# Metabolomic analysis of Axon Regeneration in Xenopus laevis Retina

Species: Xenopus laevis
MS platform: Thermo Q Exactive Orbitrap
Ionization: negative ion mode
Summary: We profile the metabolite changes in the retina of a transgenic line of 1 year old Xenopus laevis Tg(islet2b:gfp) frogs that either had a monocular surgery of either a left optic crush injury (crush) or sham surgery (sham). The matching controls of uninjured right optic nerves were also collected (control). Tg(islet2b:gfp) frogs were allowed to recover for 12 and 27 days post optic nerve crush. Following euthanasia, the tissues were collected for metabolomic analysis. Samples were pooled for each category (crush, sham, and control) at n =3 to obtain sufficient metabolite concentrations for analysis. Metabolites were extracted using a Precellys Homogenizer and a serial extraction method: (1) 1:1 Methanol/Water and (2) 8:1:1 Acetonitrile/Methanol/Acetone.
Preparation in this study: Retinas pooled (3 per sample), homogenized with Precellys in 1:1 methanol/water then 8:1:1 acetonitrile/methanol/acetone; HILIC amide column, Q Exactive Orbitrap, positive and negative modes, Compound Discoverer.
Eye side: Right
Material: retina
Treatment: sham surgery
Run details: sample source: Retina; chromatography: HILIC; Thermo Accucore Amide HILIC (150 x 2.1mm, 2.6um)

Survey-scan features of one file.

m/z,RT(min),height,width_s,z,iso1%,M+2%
91.002,2.24,2.1e6,5,1,5,-
134.864,2.28,4.8e5,3,-,-,-
134.864,2.31,3.8e6,6,-,-,-
132.867,2.35,3.6e6,6,-,-,-
91.002,2.35,3.5e6,4,-,-,-
136.862,2.35,1.3e6,6,-,-,-
223.798,2.35,8.6e5,6,1,3,46
160.841,2.35,3.9e5,3,1,3,-
190.928,2.35,1.8e5,6,-,-,-
138.859,2.35,1.6e5,6,-,-,-
123.901,2.35,1.3e5,8,-,-,-
134.865,2.42,3.7e5,12,-,-,-
134.865,2.42,1.8e5,4,-,-,-
112.984,2.44,2.5e6,7,-,-,-
172.087,2.47,6.4e6,5,1,10,-
132.867,2.47,3.8e6,4,-,-,-
134.864,2.47,3.6e6,4,-,-,-
197.807,2.47,1.3e6,9,1,2,48
195.810,2.47,1.0e6,9,1,2,1
136.862,2.47,9.6e5,4,-,-,-
160.841,2.47,8.2e5,4,1,2,92
286.081,2.47,7.4e5,5,1,12,-
218.093,2.47,7.0e5,6,1,12,-
235.084,2.47,3.5e5,5,1,9,-
256.050,2.47,3.3e5,4,1,12,29
187.861,2.47,2.6e5,4,-,-,-
164.835,2.47,2.4e5,4,-,-,-
190.928,2.47,2.1e5,4,-,-,-
138.859,2.47,1.6e5,4,-,-,-
201.802,2.47,1.4e5,9,1,2,7
165.000,2.47,1.4e5,8,-,-,-
214.135,2.47,1.3e5,6,1,16,-
186.103,2.47,1.3e5,4,1,13,-
91.002,2.49,1.2e6,4,-,-,-
136.862,2.51,1.9e5,8,-,-,-
136.862,2.52,2.1e5,3,-,-,-
134.865,2.56,2.8e6,4,-,-,-
136.862,2.56,9.4e5,4,-,-,-
80.974,2.58,2.1e5,21,-,-,-
132.867,2.59,9.0e5,4,-,-,-
134.864,2.59,3.7e5,4,-,-,-
132.867,2.63,9.4e6,4,-,-,-
91.003,2.63,4.2e6,3,1,2,-
136.862,2.63,3.6e6,3,-,-,-
223.798,2.63,2.1e6,3,1,4,45
173.091,2.63,1.7e6,6,1,5,-
221.801,2.63,1.4e6,4,1,1,-
155.873,2.63,1.1e6,4,-,-,-
138.859,2.63,3.8e5,4,-,-,-
123.901,2.63,3.6e5,3,-,-,-
157.872,2.63,3.4e5,6,-,-,-
214.135,2.63,3.4e5,6,1,13,-
186.103,2.63,3.3e5,5,1,13,-
165.001,2.63,2.7e5,5,-,-,-
200.119,2.63,2.7e5,6,1,16,-
227.794,2.63,2.0e5,4,1,7,12
125.899,2.63,1.5e5,4,1,6,31
159.869,2.63,1.4e5,5,-,-,-
139.001,2.63,1.3e5,5,-,-,-
134.864,2.65,6.6e6,3,-,-,-
218.093,2.65,1.5e6,6,1,12,1
160.841,2.65,1.2e6,4,1,3,94
235.084,2.65,7.6e5,4,1,10,-
256.050,2.65,7.5e5,5,1,10,32
187.861,2.65,5.2e5,4,1,2,59
190.928,2.65,5.1e5,3,-,-,-
164.836,2.65,3.7e5,4,-,-,-
180.899,2.65,1.8e5,3,-,-,-
305.964,2.65,1.4e5,5,1,8,97
157.870,2.65,1.4e5,5,-,-,-
170.870,2.65,1.3e5,4,-,-,-
146.938,2.65,1.3e5,3,-,-,-
91.002,2.66,4.1e6,5,1,2,-
158.990,2.66,2.8e5,22,-,-,-
91.002,2.73,4.6e6,6,1,0,-
82.953,2.73,3.1e5,9,-,-,-
134.865,2.75,2.3e5,7,-,-,-
91.002,2.77,4.9e6,4,1,0,-
112.984,2.79,3.2e6,5,-,-,-
91.002,2.82,2.8e6,5,-,-,-
134.864,2.82,1.1e6,6,-,-,-
221.800,2.82,3.3e5,6,-,-,-
136.861,2.84,1.8e5,16,-,-,-
91.002,2.87,2.4e6,4,-,-,-
91.002,2.91,3.8e6,7,1,1,-
162.838,2.91,6.9e5,9,-,-,-
187.861,2.91,2.8e5,5,-,-,-
164.835,2.91,2.4e5,6,-,-,-
189.858,2.91,1.8e5,4,-,-,-
112.984,2.92,3.4e6,9,-,-,-
80.974,2.92,4.2e5,13,-,-,-
82.971,2.92,1.7e5,9,-,-,-
162.982,2.92,1.5e5,6,-,-,-
82.953,2.98,2.9e5,9,-,-,-
91.002,3.01,6.3e6,4,-,-,-
134.864,3.03,4.8e6,9,-,-,-
136.862,3.03,1.2e6,5,-,-,-
160.842,3.03,1.1e6,4,-,-,-
223.798,3.03,6.3e5,5,-,-,-
190.928,3.03,2.3e5,9,1,3,-
